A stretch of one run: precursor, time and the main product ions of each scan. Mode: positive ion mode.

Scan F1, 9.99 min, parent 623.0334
[
623.0306 (rel. 96)
558.0157 (rel. 44)
541.0092 (rel. 11)
540.0061 (rel. 100)
496.0124 (rel. 6)
477.9899 (rel. 45)
475.9902 (rel. 25)
457.9805 (rel. 7)
455.9872 (rel. 23)
416.9576 (rel. 6)
415.9737 (rel. 21)
413.9785 (rel. 13)
393.9756 (rel. 15)
354.9391 (rel. 6)
353.9547 (rel. 9)
351.9588 (rel. 11)
331.9516 (rel. 13)
291.9354 (rel. 7)
289.9409 (rel. 9)
287.9445 (rel. 7)
269.9346 (rel. 13)
226.9792 (rel. 6)
]

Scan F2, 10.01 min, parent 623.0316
[
623.0320 (rel. 87)
558.0189 (rel. 26)
557.9623 (rel. 5)
541.0088 (rel. 10)
540.0046 (rel. 100)
478.9956 (rel. 7)
477.9936 (rel. 35)
475.9920 (rel. 10)
455.9900 (rel. 6)
415.9740 (rel. 14)
413.9734 (rel. 16)
395.9716 (rel. 7)
393.9670 (rel. 23)
351.9585 (rel. 13)
331.9570 (rel. 6)
311.9539 (rel. 4)
289.9464 (rel. 9)
274.9331 (rel. 6)
274.1130 (rel. 5)
245.9394 (rel. 6)
229.1576 (rel. 7)
204.9715 (rel. 6)
]

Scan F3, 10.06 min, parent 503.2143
[
501.3758 (rel. 72)
485.3062 (rel. 4)
328.1596 (rel. 5)
294.0881 (rel. 3)
257.0993 (rel. 5)
256.1571 (rel. 3)
255.1504 (rel. 4)
237.0526 (rel. 4)
235.1353 (rel. 3)
232.0800 (rel. 3)
230.0986 (rel. 13)
229.0974 (rel. 100)
211.0865 (rel. 4)
209.0544 (rel. 14)
199.0845 (rel. 4)
197.1295 (rel. 4)
188.0697 (rel. 8)
185.0804 (rel. 11)
184.0768 (rel. 49)
183.1187 (rel. 4)
183.0907 (rel. 15)
130.0655 (rel. 5)
]

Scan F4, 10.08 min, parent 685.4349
[
685.4365 (rel. 100)
683.2407 (rel. 2)
554.3344 (rel. 1)
553.3444 (rel. 2)
526.1718 (rel. 2)
496.2657 (rel. 3)
393.1719 (rel. 1)
371.1635 (rel. 2)
369.2226 (rel. 1)
325.2760 (rel. 1)
297.0716 (rel. 1)
253.0583 (rel. 2)
251.1042 (rel. 2)
214.0775 (rel. 2)
201.0311 (rel. 1)
197.0348 (rel. 1)
195.1143 (rel. 1)
175.0885 (rel. 2)
168.0655 (rel. 1)
166.0817 (rel. 1)
124.0829 (rel. 3)
120.0818 (rel. 1)
]

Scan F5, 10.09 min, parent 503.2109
[
501.3707 (rel. 50)
501.3206 (rel. 5)
485.3139 (rel. 5)
283.1375 (rel. 8)
257.0949 (rel. 11)
237.0546 (rel. 10)
231.1091 (rel. 11)
230.1024 (rel. 14)
229.0969 (rel. 100)
211.0900 (rel. 5)
209.0540 (rel. 13)
199.1096 (rel. 5)
188.0716 (rel. 10)
185.0787 (rel. 12)
185.0550 (rel. 4)
184.0752 (rel. 93)
183.0911 (rel. 16)
170.0613 (rel. 8)
159.1066 (rel. 4)
156.0732 (rel. 6)
146.0583 (rel. 5)
130.0654 (rel. 11)
]

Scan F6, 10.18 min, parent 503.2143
[
501.3525 (rel. 4)
501.2419 (rel. 4)
461.2788 (rel. 4)
283.1400 (rel. 4)
257.0942 (rel. 7)
256.1059 (rel. 4)
255.1548 (rel. 5)
237.0476 (rel. 12)
229.1521 (rel. 4)
229.0960 (rel. 100)
229.0558 (rel. 4)
209.0526 (rel. 7)
199.1083 (rel. 5)
190.0406 (rel. 3)
188.0702 (rel. 7)
185.0826 (rel. 5)
184.0762 (rel. 52)
183.0915 (rel. 14)
181.0986 (rel. 5)
165.0923 (rel. 3)
146.0584 (rel. 5)
130.0661 (rel. 9)
]

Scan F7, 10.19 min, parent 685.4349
[
685.4377 (rel. 100)
683.3155 (rel. 2)
665.4720 (rel. 1)
608.3936 (rel. 1)
585.2354 (rel. 1)
581.1943 (rel. 1)
553.3320 (rel. 1)
552.3349 (rel. 1)
511.2110 (rel. 1)
497.2826 (rel. 1)
496.2725 (rel. 3)
440.2014 (rel. 1)
393.1823 (rel. 1)
360.1928 (rel. 1)
356.2245 (rel. 1)
308.1664 (rel. 1)
257.1279 (rel. 1)
249.0764 (rel. 1)
244.1349 (rel. 1)
205.0603 (rel. 1)
183.1174 (rel. 1)
132.0830 (rel. 1)
]

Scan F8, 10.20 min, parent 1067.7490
[
1067.7520 (rel. 100)
1063.7944 (rel. 3)
685.4420 (rel. 2)
536.1022 (rel. 2)
533.2470 (rel. 2)
481.1519 (rel. 2)
458.1812 (rel. 2)
401.2384 (rel. 2)
401.1763 (rel. 2)
343.2339 (rel. 2)
273.0551 (rel. 2)
245.1136 (rel. 2)
229.1593 (rel. 3)
229.1004 (rel. 2)
216.1645 (rel. 2)
215.1707 (rel. 3)
175.1320 (rel. 2)
158.1219 (rel. 4)
157.1212 (rel. 20)
135.0019 (rel. 2)
117.0943 (rel. 2)
115.0743 (rel. 2)
]

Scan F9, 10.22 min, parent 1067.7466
[
1067.7449 (rel. 100)
1063.7777 (rel. 2)
821.3979 (rel. 2)
708.1868 (rel. 2)
655.2778 (rel. 3)
548.2175 (rel. 2)
525.1847 (rel. 3)
406.2237 (rel. 3)
380.2620 (rel. 2)
379.0249 (rel. 2)
289.1379 (rel. 2)
244.1289 (rel. 2)
233.1815 (rel. 2)
229.1597 (rel. 2)
216.1677 (rel. 3)
215.1658 (rel. 2)
207.0053 (rel. 3)
183.1516 (rel. 2)
175.1359 (rel. 4)
157.1208 (rel. 17)
118.0931 (rel. 3)
115.0727 (rel. 7)
]

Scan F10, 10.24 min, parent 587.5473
[
587.5511 (rel. 100)
549.2514 (rel. 4)
476.1692 (rel. 4)
455.2224 (rel. 4)
430.1686 (rel. 4)
427.0901 (rel. 3)
425.1110 (rel. 4)
423.0906 (rel. 4)
392.1406 (rel. 4)
368.2221 (rel. 4)
368.1310 (rel. 3)
331.1203 (rel. 4)
328.1770 (rel. 6)
327.1292 (rel. 4)
292.1056 (rel. 4)
287.1016 (rel. 4)
272.1211 (rel. 4)
253.0903 (rel. 4)
233.0683 (rel. 4)
211.1431 (rel. 5)
210.0420 (rel. 3)
172.0103 (rel. 4)
]

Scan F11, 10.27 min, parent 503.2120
[
501.3491 (rel. 5)
501.2818 (rel. 4)
328.1681 (rel. 5)
293.1314 (rel. 6)
265.1344 (rel. 7)
257.0927 (rel. 8)
255.1431 (rel. 6)
239.1339 (rel. 4)
237.0559 (rel. 4)
230.1006 (rel. 13)
229.0960 (rel. 100)
211.0861 (rel. 6)
209.0550 (rel. 6)
199.1074 (rel. 4)
194.0637 (rel. 5)
188.0687 (rel. 11)
185.0797 (rel. 10)
184.0758 (rel. 57)
183.0906 (rel. 25)
131.0456 (rel. 4)
130.0649 (rel. 12)
129.0662 (rel. 3)
]

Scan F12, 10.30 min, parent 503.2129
[
501.3666 (rel. 3)
486.3141 (rel. 3)
461.2772 (rel. 5)
328.1674 (rel. 5)
326.0431 (rel. 2)
311.1346 (rel. 2)
283.1393 (rel. 3)
269.1473 (rel. 2)
257.0949 (rel. 2)
243.1751 (rel. 2)
231.1033 (rel. 3)
230.0992 (rel. 17)
229.0961 (rel. 100)
222.1342 (rel. 3)
199.1086 (rel. 2)
188.0669 (rel. 10)
185.0814 (rel. 3)
184.0756 (rel. 64)
183.0894 (rel. 19)
156.0786 (rel. 5)
130.0641 (rel. 6)
95.0887 (rel. 2)
]

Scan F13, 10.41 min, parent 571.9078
[
569.2924 (rel. 17)
569.1830 (rel. 9)
487.3193 (rel. 8)
469.3099 (rel. 12)
429.2922 (rel. 29)
411.2740 (rel. 10)
371.2424 (rel. 11)
355.2337 (rel. 7)
353.2284 (rel. 17)
349.2630 (rel. 10)
295.1802 (rel. 9)
273.2065 (rel. 15)
249.1021 (rel. 8)
233.1777 (rel. 17)
215.1657 (rel. 35)
187.1109 (rel. 8)
178.1206 (rel. 9)
175.1327 (rel. 14)
158.9688 (rel. 8)
158.1243 (rel. 17)
157.1211 (rel. 100)
115.0762 (rel. 9)
]

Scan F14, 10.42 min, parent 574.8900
[
574.8896 (rel. 100)
573.2531 (rel. 15)
487.3180 (rel. 9)
457.2193 (rel. 6)
447.2995 (rel. 7)
443.1479 (rel. 9)
436.3522 (rel. 6)
429.2893 (rel. 12)
411.2874 (rel. 8)
372.2375 (rel. 8)
371.2413 (rel. 10)
341.1713 (rel. 8)
273.1203 (rel. 6)
235.1050 (rel. 7)
215.1658 (rel. 17)
183.1478 (rel. 7)
183.0847 (rel. 6)
158.0972 (rel. 6)
157.1181 (rel. 19)
156.0460 (rel. 6)
142.1246 (rel. 6)
133.0884 (rel. 7)
]

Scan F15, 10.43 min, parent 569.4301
[
567.2820 (rel. 7)
447.2765 (rel. 6)
429.2789 (rel. 10)
424.1245 (rel. 6)
422.1660 (rel. 5)
371.2380 (rel. 9)
328.3445 (rel. 6)
311.3137 (rel. 10)
310.3042 (rel. 18)
301.3116 (rel. 6)
300.3097 (rel. 9)
299.3062 (rel. 10)
295.1903 (rel. 5)
284.2900 (rel. 8)
283.2860 (rel. 9)
282.2781 (rel. 12)
233.1692 (rel. 6)
215.1624 (rel. 26)
175.1301 (rel. 7)
157.1220 (rel. 100)
115.0726 (rel. 13)
97.1018 (rel. 5)
]

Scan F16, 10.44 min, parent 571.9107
[
570.2647 (rel. 6)
570.1187 (rel. 6)
569.2577 (rel. 9)
569.1542 (rel. 12)
563.3726 (rel. 8)
545.3779 (rel. 6)
487.3287 (rel. 7)
469.3115 (rel. 7)
429.2828 (rel. 14)
371.2468 (rel. 11)
353.2310 (rel. 8)
338.1268 (rel. 7)
326.1414 (rel. 7)
307.0891 (rel. 6)
295.1848 (rel. 10)
273.2091 (rel. 9)
255.1594 (rel. 8)
233.1722 (rel. 10)
215.1628 (rel. 23)
158.1246 (rel. 9)
157.1216 (rel. 100)
115.0776 (rel. 19)
]

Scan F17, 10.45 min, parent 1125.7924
[
1125.7943 (rel. 100)
1123.5494 (rel. 7)
926.4923 (rel. 6)
620.3792 (rel. 5)
616.1822 (rel. 5)
588.5601 (rel. 5)
587.5391 (rel. 6)
577.2632 (rel. 4)
569.1542 (rel. 4)
560.5284 (rel. 4)
559.5181 (rel. 11)
454.1446 (rel. 4)
370.1045 (rel. 5)
349.2523 (rel. 5)
336.1128 (rel. 4)
233.1781 (rel. 4)
215.1652 (rel. 5)
165.1037 (rel. 4)
162.0647 (rel. 6)
157.1212 (rel. 20)
117.0887 (rel. 5)
116.0837 (rel. 4)
]

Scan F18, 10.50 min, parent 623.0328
[
623.0326 (rel. 100)
621.4106 (rel. 8)
559.0224 (rel. 8)
558.0187 (rel. 41)
541.0176 (rel. 11)
540.0061 (rel. 91)
477.9919 (rel. 40)
476.9973 (rel. 7)
475.9925 (rel. 23)
457.9817 (rel. 12)
455.9857 (rel. 18)
415.9801 (rel. 10)
413.9731 (rel. 17)
411.9900 (rel. 8)
393.9725 (rel. 43)
351.9544 (rel. 17)
333.9560 (rel. 8)
331.9543 (rel. 11)
291.9377 (rel. 9)
248.9796 (rel. 8)
229.1510 (rel. 11)
98.0617 (rel. 9)
]

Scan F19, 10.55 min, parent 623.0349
[
623.0348 (rel. 100)
558.0143 (rel. 42)
541.0079 (rel. 13)
540.0027 (rel. 85)
519.9935 (rel. 8)
496.0002 (rel. 10)
494.0057 (rel. 7)
478.9641 (rel. 9)
477.9917 (rel. 43)
475.9906 (rel. 32)
457.9797 (rel. 8)
456.9933 (rel. 7)
455.9802 (rel. 19)
415.9734 (rel. 25)
413.9775 (rel. 14)
395.9661 (rel. 9)
393.9680 (rel. 19)
373.9601 (rel. 7)
291.9279 (rel. 7)
273.0325 (rel. 8)
186.9601 (rel. 7)
184.0747 (rel. 7)
]

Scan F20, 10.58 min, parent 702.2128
[
431.0884 (rel. 9)
429.0888 (rel. 31)
374.0772 (rel. 11)
373.0872 (rel. 13)
371.0967 (rel. 17)
360.0261 (rel. 12)
359.0264 (rel. 43)
357.0638 (rel. 23)
356.0699 (rel. 43)
355.0692 (rel. 100)
341.0046 (rel. 10)
303.0229 (rel. 19)
301.0604 (rel. 17)
300.0630 (rel. 18)
299.0619 (rel. 71)
297.0797 (rel. 16)
287.0116 (rel. 9)
285.0062 (rel. 34)
281.0515 (rel. 14)
225.0443 (rel. 44)
223.0639 (rel. 74)
167.0555 (rel. 20)
]

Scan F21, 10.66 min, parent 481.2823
[
481.2861 (rel. 100)
383.1418 (rel. 5)
376.1269 (rel. 9)
370.1208 (rel. 7)
354.9941 (rel. 5)
352.1953 (rel. 6)
326.1234 (rel. 6)
323.1420 (rel. 5)
321.1461 (rel. 8)
297.1080 (rel. 12)
231.0895 (rel. 5)
210.0807 (rel. 5)
209.1645 (rel. 6)
191.0916 (rel. 5)
181.0617 (rel. 6)
142.0489 (rel. 7)
133.0620 (rel. 5)
]

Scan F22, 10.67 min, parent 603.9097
[
603.9073 (rel. 100)
602.1947 (rel. 22)
601.5303 (rel. 13)
601.3270 (rel. 11)
601.2676 (rel. 9)
563.3771 (rel. 12)
487.3227 (rel. 11)
469.3105 (rel. 11)
447.2874 (rel. 9)
429.2911 (rel. 11)
408.2881 (rel. 9)
390.2538 (rel. 10)
371.2364 (rel. 24)
360.1945 (rel. 10)
353.2254 (rel. 10)
300.1434 (rel. 9)
255.1546 (rel. 12)
229.1525 (rel. 14)
216.1644 (rel. 13)
215.1655 (rel. 32)
158.1276 (rel. 13)
157.1203 (rel. 36)
]

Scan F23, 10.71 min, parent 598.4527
[
596.5901 (rel. 11)
596.2728 (rel. 10)
596.1757 (rel. 9)
563.3913 (rel. 8)
469.3088 (rel. 10)
447.2862 (rel. 8)
429.2848 (rel. 15)
389.2474 (rel. 7)
371.2499 (rel. 7)
353.2270 (rel. 10)
331.2417 (rel. 8)
275.1369 (rel. 8)
273.2005 (rel. 13)
233.1758 (rel. 15)
217.1514 (rel. 9)
215.1603 (rel. 18)
197.1261 (rel. 7)
175.1303 (rel. 11)
158.1250 (rel. 16)
157.1217 (rel. 100)
117.0934 (rel. 14)
115.0692 (rel. 9)
]

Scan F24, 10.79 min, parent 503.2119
[
501.3607 (rel. 5)
501.2866 (rel. 4)
328.1653 (rel. 4)
311.1311 (rel. 4)
299.1377 (rel. 4)
298.1044 (rel. 4)
293.1335 (rel. 4)
265.1326 (rel. 5)
257.0885 (rel. 4)
249.1288 (rel. 4)
230.0996 (rel. 21)
229.0961 (rel. 100)
211.0909 (rel. 8)
211.0280 (rel. 4)
194.0600 (rel. 5)
188.0685 (rel. 9)
185.0744 (rel. 5)
184.0753 (rel. 84)
183.0911 (rel. 24)
148.0581 (rel. 4)
134.0628 (rel. 3)
130.0654 (rel. 12)
]

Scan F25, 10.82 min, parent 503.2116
[
501.3742 (rel. 6)
500.2779 (rel. 5)
500.2034 (rel. 4)
447.2505 (rel. 4)
437.1890 (rel. 5)
283.1525 (rel. 6)
265.1227 (rel. 5)
240.0676 (rel. 5)
230.0983 (rel. 21)
229.0963 (rel. 100)
199.1097 (rel. 11)
193.0946 (rel. 5)
188.0659 (rel. 6)
185.0784 (rel. 8)
184.0740 (rel. 79)
183.0903 (rel. 40)
169.0734 (rel. 4)
167.0801 (rel. 5)
164.9953 (rel. 4)
146.0631 (rel. 5)
136.0721 (rel. 4)
130.0663 (rel. 6)
]

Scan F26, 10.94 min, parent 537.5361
[
537.5419 (rel. 3)
499.2731 (rel. 2)
425.1215 (rel. 2)
383.1200 (rel. 2)
344.2181 (rel. 2)
300.1637 (rel. 2)
299.3070 (rel. 12)
284.2706 (rel. 3)
283.2787 (rel. 16)
282.2778 (rel. 100)
282.2310 (rel. 2)
281.2953 (rel. 13)
]

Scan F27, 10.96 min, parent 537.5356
[
535.3252 (rel. 3)
311.2901 (rel. 2)
300.3052 (rel. 5)
299.3000 (rel. 15)
284.2849 (rel. 2)
283.2828 (rel. 22)
282.2771 (rel. 100)
282.2362 (rel. 3)
281.2936 (rel. 16)
176.0654 (rel. 3)
]

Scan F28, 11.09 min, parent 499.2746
[
499.2763 (rel. 100)
497.3773 (rel. 5)
395.2459 (rel. 5)
363.2350 (rel. 4)
340.0878 (rel. 8)
335.1528 (rel. 4)
322.0854 (rel. 6)
317.1492 (rel. 4)
273.0550 (rel. 5)
253.1069 (rel. 4)
243.0905 (rel. 4)
233.1452 (rel. 5)
229.0984 (rel. 14)
194.0593 (rel. 4)
184.0715 (rel. 14)
164.9279 (rel. 5)
146.0535 (rel. 4)
136.1209 (rel. 4)
]

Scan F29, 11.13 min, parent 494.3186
[
476.1497 (rel. 5)
463.2184 (rel. 5)
437.1914 (rel. 13)
421.2308 (rel. 5)
405.2327 (rel. 5)
383.1775 (rel. 10)
378.0939 (rel. 5)
367.1661 (rel. 7)
366.1711 (rel. 15)
365.1655 (rel. 100)
365.1178 (rel. 5)
346.1152 (rel. 5)
334.2053 (rel. 5)
310.1129 (rel. 15)
309.1055 (rel. 70)
309.0453 (rel. 5)
271.0550 (rel. 10)
254.0413 (rel. 7)
253.0437 (rel. 71)
207.1117 (rel. 5)
206.0846 (rel. 7)
156.0246 (rel. 5)
]

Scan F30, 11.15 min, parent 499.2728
[
499.2723 (rel. 100)
495.8250 (rel. 5)
455.2165 (rel. 5)
438.1943 (rel. 6)
410.1947 (rel. 6)
409.2466 (rel. 5)
351.1578 (rel. 7)
297.1069 (rel. 6)
295.1158 (rel. 6)
293.1055 (rel. 5)
283.1399 (rel. 5)
229.0953 (rel. 20)
211.0868 (rel. 5)
203.0777 (rel. 5)
195.0838 (rel. 6)
184.0747 (rel. 9)
183.0947 (rel. 22)
174.0120 (rel. 7)
156.0198 (rel. 5)
116.0719 (rel. 6)
]

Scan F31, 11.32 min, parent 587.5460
[
587.5463 (rel. 100)
585.5454 (rel. 7)
585.2527 (rel. 5)
498.1357 (rel. 5)
471.2019 (rel. 5)
399.0083 (rel. 5)
355.1627 (rel. 5)
350.9940 (rel. 6)
344.1486 (rel. 5)
300.2686 (rel. 5)
284.9719 (rel. 5)
217.0774 (rel. 5)
203.0291 (rel. 6)
191.0508 (rel. 7)
156.0320 (rel. 5)
]

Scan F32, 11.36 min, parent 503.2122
[
501.3313 (rel. 9)
437.1888 (rel. 18)
387.2682 (rel. 7)
338.1515 (rel. 9)
293.1276 (rel. 12)
283.1444 (rel. 8)
274.0767 (rel. 8)
258.1038 (rel. 8)
255.1447 (rel. 10)
240.0611 (rel. 8)
230.1008 (rel. 18)
229.0932 (rel. 100)
229.0621 (rel. 7)
227.0606 (rel. 7)
185.0729 (rel. 10)
184.0757 (rel. 38)
183.0915 (rel. 17)
159.0969 (rel. 7)
146.0598 (rel. 8)
144.0088 (rel. 7)
130.0666 (rel. 14)
126.0525 (rel. 7)
]

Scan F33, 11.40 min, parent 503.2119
[
501.2608 (rel. 5)
446.1637 (rel. 8)
437.2015 (rel. 9)
369.2411 (rel. 5)
335.1014 (rel. 5)
328.1622 (rel. 8)
307.9914 (rel. 5)
299.0366 (rel. 9)
283.1448 (rel. 7)
256.1159 (rel. 6)
232.0790 (rel. 6)
230.0966 (rel. 8)
229.0958 (rel. 100)
199.0971 (rel. 7)
188.0689 (rel. 13)
184.0768 (rel. 52)
183.0880 (rel. 10)
175.0342 (rel. 8)
168.0826 (rel. 5)
164.9935 (rel. 5)
148.0772 (rel. 6)
131.0088 (rel. 5)
]

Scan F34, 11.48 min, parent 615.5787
[
615.5776 (rel. 100)
613.5413 (rel. 4)
613.2849 (rel. 4)
612.2801 (rel. 4)
560.4995 (rel. 4)
559.5157 (rel. 8)
553.2639 (rel. 5)
516.1495 (rel. 4)
502.2661 (rel. 5)
439.2346 (rel. 4)
374.0920 (rel. 4)
210.0476 (rel. 5)
202.0045 (rel. 4)
176.0597 (rel. 4)
170.1505 (rel. 4)
115.0880 (rel. 5)
]

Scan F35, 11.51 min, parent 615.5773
[
615.5817 (rel. 100)
560.5126 (rel. 7)
471.2463 (rel. 5)
440.1197 (rel. 5)
431.1715 (rel. 5)
393.1344 (rel. 5)
368.0928 (rel. 6)
319.0533 (rel. 6)
226.9528 (rel. 6)
221.9256 (rel. 6)
214.9877 (rel. 6)
197.0779 (rel. 8)
188.0756 (rel. 5)
178.0109 (rel. 6)
174.0969 (rel. 6)
162.0522 (rel. 5)
]

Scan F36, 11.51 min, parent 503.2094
[
501.2086 (rel. 7)
461.2112 (rel. 5)
437.1872 (rel. 9)
343.1443 (rel. 4)
301.1411 (rel. 5)
279.1180 (rel. 5)
266.1035 (rel. 5)
231.1087 (rel. 6)
230.0997 (rel. 9)
229.0943 (rel. 100)
199.1028 (rel. 5)
188.0721 (rel. 7)
184.0738 (rel. 32)
183.0926 (rel. 12)
176.0620 (rel. 4)
159.0525 (rel. 7)
]

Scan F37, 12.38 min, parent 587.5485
[
587.5469 (rel. 100)
585.1463 (rel. 7)
457.2100 (rel. 5)
438.1972 (rel. 4)
437.1948 (rel. 4)
417.1839 (rel. 5)
373.1937 (rel. 5)
342.9975 (rel. 5)
284.9709 (rel. 5)
255.0549 (rel. 5)
240.0973 (rel. 4)
231.1240 (rel. 4)
196.0241 (rel. 4)
176.0349 (rel. 7)
175.0385 (rel. 11)
175.0184 (rel. 6)
162.1075 (rel. 6)
]

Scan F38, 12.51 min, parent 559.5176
[
559.5165 (rel. 100)
557.2572 (rel. 7)
497.1466 (rel. 6)
370.1506 (rel. 7)
362.0213 (rel. 7)
300.1927 (rel. 6)
281.0808 (rel. 6)
269.1249 (rel. 6)
231.0052 (rel. 6)
211.0309 (rel. 6)
210.9896 (rel. 6)
182.1294 (rel. 7)
174.0129 (rel. 10)
104.1056 (rel. 8)
]

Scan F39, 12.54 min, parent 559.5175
[
559.5212 (rel. 100)
515.1476 (rel. 6)
445.1688 (rel. 7)
429.1079 (rel. 6)
268.0750 (rel. 7)
267.0288 (rel. 8)
164.9743 (rel. 7)
160.0339 (rel. 6)
131.0544 (rel. 5)
123.0489 (rel. 6)
121.0373 (rel. 7)
]

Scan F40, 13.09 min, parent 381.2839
[
381.2830 (rel. 95)
337.2298 (rel. 25)
337.2044 (rel. 8)
336.2260 (rel. 74)
322.2074 (rel. 11)
292.1777 (rel. 17)
291.1688 (rel. 100)
279.1700 (rel. 32)
263.1375 (rel. 11)
236.1368 (rel. 9)
236.1127 (rel. 9)
235.1123 (rel. 20)
234.1099 (rel. 39)
225.1577 (rel. 23)
221.0936 (rel. 10)
206.1186 (rel. 27)
178.0902 (rel. 8)
175.0896 (rel. 10)
155.0792 (rel. 11)
126.0918 (rel. 22)
120.0783 (rel. 9)
112.0745 (rel. 13)
]

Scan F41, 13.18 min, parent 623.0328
[
623.0316 (rel. 100)
559.0141 (rel. 11)
558.0206 (rel. 20)
541.0168 (rel. 10)
540.0079 (rel. 97)
478.9933 (rel. 6)
477.9879 (rel. 24)
475.9939 (rel. 22)
457.9774 (rel. 7)
455.9880 (rel. 23)
415.9686 (rel. 15)
413.9793 (rel. 8)
393.9698 (rel. 21)
391.9786 (rel. 7)
351.9578 (rel. 9)
331.9568 (rel. 10)
329.9547 (rel. 6)
292.9351 (rel. 6)
290.9213 (rel. 8)
289.9468 (rel. 6)
287.9468 (rel. 6)
229.1581 (rel. 7)
]

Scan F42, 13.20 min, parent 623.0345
[
623.0315 (rel. 100)
559.0183 (rel. 5)
558.0162 (rel. 34)
541.0082 (rel. 9)
540.0064 (rel. 87)
478.9979 (rel. 7)
477.9877 (rel. 37)
475.9958 (rel. 16)
457.9757 (rel. 5)
455.9854 (rel. 18)
415.9728 (rel. 5)
413.9770 (rel. 19)
395.9640 (rel. 4)
393.9701 (rel. 14)
373.9638 (rel. 6)
353.9619 (rel. 4)
351.9636 (rel. 10)
331.9521 (rel. 11)
329.9590 (rel. 5)
269.9353 (rel. 5)
245.9353 (rel. 4)
243.9327 (rel. 4)
]

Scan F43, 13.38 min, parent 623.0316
[
623.0331 (rel. 100)
602.0234 (rel. 4)
559.0173 (rel. 5)
558.0161 (rel. 36)
541.0053 (rel. 9)
540.0048 (rel. 90)
477.9891 (rel. 34)
475.9929 (rel. 21)
457.9861 (rel. 6)
455.9860 (rel. 15)
416.9615 (rel. 4)
415.9730 (rel. 16)
413.9740 (rel. 17)
395.9666 (rel. 4)
393.9712 (rel. 19)
373.9672 (rel. 4)
351.9588 (rel. 10)
331.9524 (rel. 9)
329.9563 (rel. 5)
291.9369 (rel. 6)
289.9436 (rel. 7)
287.9480 (rel. 5)
]

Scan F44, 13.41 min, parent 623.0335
[
623.0326 (rel. 86)
558.0152 (rel. 33)
541.0087 (rel. 13)
540.0056 (rel. 100)
494.0072 (rel. 4)
478.9849 (rel. 7)
477.9875 (rel. 40)
475.9939 (rel. 22)
457.9813 (rel. 6)
455.9869 (rel. 20)
415.9728 (rel. 15)
413.9769 (rel. 15)
411.9799 (rel. 5)
395.9648 (rel. 6)
393.9684 (rel. 24)
373.9637 (rel. 6)
353.9577 (rel. 6)
351.9579 (rel. 8)
331.9528 (rel. 11)
291.9368 (rel. 4)
289.9415 (rel. 7)
245.9350 (rel. 5)
]

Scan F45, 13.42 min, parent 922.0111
[
922.0168 (rel. 100)
833.7754 (rel. 5)
810.8467 (rel. 5)
656.7372 (rel. 6)
628.6186 (rel. 5)
616.4725 (rel. 5)
584.8138 (rel. 10)
548.8424 (rel. 5)
446.8520 (rel. 6)
357.1823 (rel. 6)
328.1651 (rel. 6)
303.1460 (rel. 5)
274.1115 (rel. 8)
274.0874 (rel. 6)
230.1134 (rel. 6)
229.1621 (rel. 6)
186.0699 (rel. 6)
178.9542 (rel. 5)
166.0901 (rel. 5)
156.9653 (rel. 17)
136.0350 (rel. 7)
126.0565 (rel. 5)
]

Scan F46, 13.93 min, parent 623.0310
[
623.0314 (rel. 100)
559.0162 (rel. 6)
558.0179 (rel. 31)
541.0110 (rel. 10)
540.0058 (rel. 93)
478.9911 (rel. 6)
477.9890 (rel. 40)
475.9931 (rel. 19)
457.9849 (rel. 8)
455.9867 (rel. 18)
415.9731 (rel. 13)
413.9742 (rel. 11)
393.9694 (rel. 17)
353.9530 (rel. 4)
351.9579 (rel. 7)
331.9546 (rel. 8)
329.9575 (rel. 4)
291.9399 (rel. 5)
289.9420 (rel. 6)
287.9479 (rel. 6)
269.9377 (rel. 4)
]

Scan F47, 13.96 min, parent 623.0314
[
623.0319 (rel. 98)
559.0186 (rel. 5)
558.0148 (rel. 31)
541.0079 (rel. 15)
540.0053 (rel. 100)
478.9786 (rel. 4)
477.9893 (rel. 41)
475.9916 (rel. 24)
457.9866 (rel. 6)
455.9892 (rel. 18)
415.9718 (rel. 17)
413.9782 (rel. 15)
393.9709 (rel. 25)
373.9622 (rel. 5)
353.9547 (rel. 5)
351.9606 (rel. 8)
333.9471 (rel. 5)
331.9540 (rel. 12)
311.9474 (rel. 5)
291.9389 (rel. 5)
289.9413 (rel. 9)
287.9472 (rel. 5)
]

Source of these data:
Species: Staphylococcus aureus
Acquired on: maXis
Treatment: monoculture
Method: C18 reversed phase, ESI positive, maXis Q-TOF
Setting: anaerobic culture
Medium: BHI liquid medium
Material: culture supernatant XAD16 extract
Strain: JE2
Study: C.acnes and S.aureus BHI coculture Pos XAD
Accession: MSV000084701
